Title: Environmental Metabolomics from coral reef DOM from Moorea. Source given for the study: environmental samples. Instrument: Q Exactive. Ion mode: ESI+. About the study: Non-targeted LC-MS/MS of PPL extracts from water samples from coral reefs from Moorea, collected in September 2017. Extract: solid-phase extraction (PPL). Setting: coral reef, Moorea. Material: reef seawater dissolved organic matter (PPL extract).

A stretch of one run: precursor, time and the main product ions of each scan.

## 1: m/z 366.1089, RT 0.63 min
185.0421: 16%, 186.0455: 16%, 203.0526: 33%, 204.0562: 34%, 366.1092: 100%

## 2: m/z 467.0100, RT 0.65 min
185.0422: 20%, 203.0527: 34%, 365.1058: 100%

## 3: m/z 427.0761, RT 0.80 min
158.9969: 14%, 170.9968: 21%, 177.0077: 10%, 182.9971: 11%, 189.0075: 15%, 201.0070: 32%, 219.0179: 24%, 237.0291: 11%, 243.0171: 25%, 261.0280: 100%, 279.0386: 33%, 291.0376: 13%, 321.0493: 33%, 427.0764: 20%

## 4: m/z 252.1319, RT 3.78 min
80.9480: 8%, 192.0997: 6%, 207.1496: 6%, 209.1262: 68%, 235.1071: 12%, 235.1442: 25%, 252.1322: 100%

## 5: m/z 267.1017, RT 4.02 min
226.0753: 22%, 244.0859: 100%, 262.0964: 20%

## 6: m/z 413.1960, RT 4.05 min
226.0752: 15%, 244.0857: 100%, 262.0966: 18%, 344.0121: 4%, 413.1970: 47%

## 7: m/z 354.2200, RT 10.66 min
82.9450: 2%, 90.9766: 3%, 95.0854: 1%, 103.0755: 10%, 117.0728: 1%, 192.1000: 2%, 318.2402: 17%, 337.2722: 1%, 354.2173: 100%

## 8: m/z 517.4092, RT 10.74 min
193.1312: 14%, 236.1371: 100%, 457.3767: 13%, 517.4091: 98%

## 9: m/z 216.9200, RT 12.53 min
80.9481: 100%, 90.9768: 28%, 107.9669: 6%

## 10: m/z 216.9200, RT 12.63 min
80.9481: 100%, 90.9768: 28%, 107.9669: 6%

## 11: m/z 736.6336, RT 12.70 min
455.3614: 20%, 457.3772: 19%, 736.6339: 100%

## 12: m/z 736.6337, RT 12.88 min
455.3611: 20%, 457.3768: 21%, 736.6335: 100%

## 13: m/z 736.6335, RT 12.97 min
455.3609: 21%, 457.3769: 24%, 736.6335: 100%
